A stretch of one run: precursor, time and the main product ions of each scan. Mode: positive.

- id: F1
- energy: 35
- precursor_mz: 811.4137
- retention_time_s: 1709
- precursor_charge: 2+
MZ  height
666.101  138
680.081  457
680.970  92
722.706  134
727.945  59
736.602  999
737.424  179
787.912  93
788.635  134
793.132  63
801.705  59
1164.559  165
1165.588  128
1221.626  65

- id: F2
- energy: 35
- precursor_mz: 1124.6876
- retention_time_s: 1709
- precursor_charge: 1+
MZ  height
994.553  39
995.626  63
1038.706  48
1065.707  481
1066.686  999
1105.698  100
1106.702  243

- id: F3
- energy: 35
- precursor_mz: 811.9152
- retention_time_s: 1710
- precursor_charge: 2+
MZ  height
666.355  139
680.254  457
681.046  213
722.986  145
736.813  999
737.508  429
788.586  247
793.797  117
802.220  79
1066.560  59
1164.513  87
1165.614  192
1166.571  75
1222.610  81

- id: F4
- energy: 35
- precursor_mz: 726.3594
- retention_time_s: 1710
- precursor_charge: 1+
MZ  height
470.105  165
491.684  181
563.930  318
578.501  158
596.314  354
608.061  212
609.345  155
613.457  398
614.485  172
627.292  370
628.291  452
667.135  161
707.667  503
708.429  999

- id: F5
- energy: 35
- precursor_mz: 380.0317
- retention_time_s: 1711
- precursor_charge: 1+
MZ  height
311.922  999

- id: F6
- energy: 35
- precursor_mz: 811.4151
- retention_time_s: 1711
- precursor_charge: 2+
MZ  height
666.098  240
680.117  807
680.996  155
722.687  258
736.405  842
737.040  999
787.857  149
788.620  231
793.157  116
793.968  108
1065.456  129
1164.514  215
1165.541  235
1221.595  109

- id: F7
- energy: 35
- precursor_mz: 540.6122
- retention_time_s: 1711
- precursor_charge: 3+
MZ  height
241.272  547
327.132  355
351.653  628
363.126  519
378.180  448
470.255  659
490.349  907
500.062  320
522.264  999
523.311  379
525.597  763
535.018  342
626.449  425
801.676  418

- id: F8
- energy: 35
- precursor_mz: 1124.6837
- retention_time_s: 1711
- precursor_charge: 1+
MZ  height
994.617  51
995.626  69
1038.647  30
1065.650  822
1066.607  999
1096.749  33
1105.659  183
1106.620  259

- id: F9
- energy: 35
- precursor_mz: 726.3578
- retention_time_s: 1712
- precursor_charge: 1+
MZ  height
281.249  124
333.291  319
447.492  194
563.510  362
564.296  153
583.130  117
596.256  144
609.276  745
613.381  446
626.114  131
627.701  999
628.554  519
690.152  155
708.346  671

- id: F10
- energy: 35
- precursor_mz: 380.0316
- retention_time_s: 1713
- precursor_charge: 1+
MZ  height
311.948  999

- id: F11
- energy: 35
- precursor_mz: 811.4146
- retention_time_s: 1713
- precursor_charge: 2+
MZ  height
666.150  201
679.845  342
680.639  518
722.779  244
736.319  726
737.031  999
788.159  244
789.089  85
793.183  103
793.958  100
1065.509  95
1164.531  209
1165.563  183
1221.619  104

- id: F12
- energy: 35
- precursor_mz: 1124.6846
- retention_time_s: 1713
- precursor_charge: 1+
MZ  height
994.568  42
995.694  78
1038.682  47
1065.673  529
1066.636  999
1096.721  31
1105.827  155
1106.720  224

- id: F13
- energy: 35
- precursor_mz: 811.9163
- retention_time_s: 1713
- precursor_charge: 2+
MZ  height
666.250  146
667.055  65
680.400  720
723.074  184
736.814  999
737.521  558
788.575  254
793.731  127
802.285  85
1066.579  92
1164.569  96
1165.571  216
1166.587  88
1222.651  93

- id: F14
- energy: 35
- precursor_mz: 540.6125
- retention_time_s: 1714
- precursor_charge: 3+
MZ  height
300.019  159
405.357  277
409.206  123
458.361  84
467.938  208
480.995  146
488.379  349
496.311  178
497.131  999
522.072  250
523.514  246
525.291  389
526.258  353
736.347  676

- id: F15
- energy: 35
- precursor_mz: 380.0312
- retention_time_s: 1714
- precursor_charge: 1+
MZ  height
310.923  32
311.940  999

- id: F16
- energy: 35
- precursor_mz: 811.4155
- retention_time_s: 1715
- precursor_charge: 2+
MZ  height
666.483  79
680.142  562
680.941  142
722.333  61
723.105  82
736.663  999
737.465  282
787.889  91
788.527  162
793.270  55
794.162  75
1164.494  138
1165.564  180
1222.583  80

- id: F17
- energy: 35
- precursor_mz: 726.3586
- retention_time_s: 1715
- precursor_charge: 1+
MZ  height
408.153  294
500.370  209
563.712  440
564.572  203
582.534  199
609.186  442
613.308  284
625.500  194
627.433  999
640.178  295
666.767  282
690.432  212
692.349  375
709.371  348

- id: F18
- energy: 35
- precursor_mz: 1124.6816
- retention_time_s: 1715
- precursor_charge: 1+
MZ  height
994.621  78
995.657  56
1037.729  36
1038.719  36
1065.685  999
1066.656  934
1095.707  34
1096.725  31
1105.695  209
1106.709  235

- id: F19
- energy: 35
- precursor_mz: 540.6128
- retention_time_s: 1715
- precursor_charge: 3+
MZ  height
159.214  363
167.736  247
248.298  627
248.977  489
289.053  329
327.238  463
395.385  545
461.110  243
467.563  559
477.071  252
487.310  264
513.573  438
522.395  999
523.233  279

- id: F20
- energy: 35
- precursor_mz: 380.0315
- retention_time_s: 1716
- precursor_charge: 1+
MZ  height
311.956  999

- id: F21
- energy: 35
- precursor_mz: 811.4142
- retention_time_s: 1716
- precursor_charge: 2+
MZ  height
666.166  149
680.157  589
680.881  110
722.812  150
736.462  531
737.192  999
788.222  182
793.713  114
1065.546  61
1066.557  61
1164.553  173
1165.635  191
1221.619  65
1222.670  64

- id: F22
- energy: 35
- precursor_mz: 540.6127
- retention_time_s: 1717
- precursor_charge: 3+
MZ  height
280.496  140
313.034  290
359.845  128
408.907  164
432.720  199
439.697  143
453.492  278
491.011  576
497.683  147
517.711  268
523.063  999
609.205  169
736.460  364
809.398  327

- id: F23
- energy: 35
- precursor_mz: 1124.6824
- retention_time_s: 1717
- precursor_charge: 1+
MZ  height
994.634  79
995.698  65
1037.637  37
1038.781  41
1065.616  999
1066.614  933
1095.615  39
1096.638  40
1105.678  229
1106.664  242

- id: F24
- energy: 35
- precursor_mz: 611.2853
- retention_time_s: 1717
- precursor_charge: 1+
MZ  height
195.136  132
365.370  68
366.265  111
369.230  94
397.274  417
398.258  999
399.379  140
436.265  78
437.219  120
448.295  384
449.294  973
450.239  149
578.283  301
579.247  70

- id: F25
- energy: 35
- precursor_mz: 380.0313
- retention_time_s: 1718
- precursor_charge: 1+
MZ  height
311.902  999

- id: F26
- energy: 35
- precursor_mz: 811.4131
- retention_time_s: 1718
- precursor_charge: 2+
MZ  height
666.049  110
680.148  509
680.896  89
722.319  68
722.943  102
736.659  999
737.453  210
788.010  86
788.628  199
793.325  71
801.812  63
1164.548  155
1165.506  149
1222.620  61

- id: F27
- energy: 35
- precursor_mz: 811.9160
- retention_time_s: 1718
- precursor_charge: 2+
MZ  height
666.272  133
679.963  170
680.674  642
722.819  134
723.653  87
736.803  999
737.524  602
788.595  254
793.795  94
802.302  85
1164.596  106
1165.566  216
1166.579  113
1222.558  81

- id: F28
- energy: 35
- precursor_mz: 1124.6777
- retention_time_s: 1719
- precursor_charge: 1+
MZ  height
994.544  73
995.580  67
1037.666  33
1038.619  41
1065.678  999
1066.639  930
1095.652  43
1105.658  242
1106.671  240

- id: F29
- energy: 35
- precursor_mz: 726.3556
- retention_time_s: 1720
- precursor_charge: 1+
MZ  height
368.090  181
417.060  132
438.258  104
580.688  162
583.314  135
587.224  117
609.265  516
613.494  166
627.704  999
628.694  481
641.896  119
690.680  155
707.847  743
708.561  333

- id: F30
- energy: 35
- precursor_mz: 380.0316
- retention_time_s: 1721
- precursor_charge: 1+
MZ  height
311.968  999

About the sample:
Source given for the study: Brassica oleracea var. capitata
Instrument: LTQ-FT (Thermo Fisher Scientific)
Sample: tissue: leaf; organism: Brassica oleracea var. capitata; cultivar: Kanroku
Dataset: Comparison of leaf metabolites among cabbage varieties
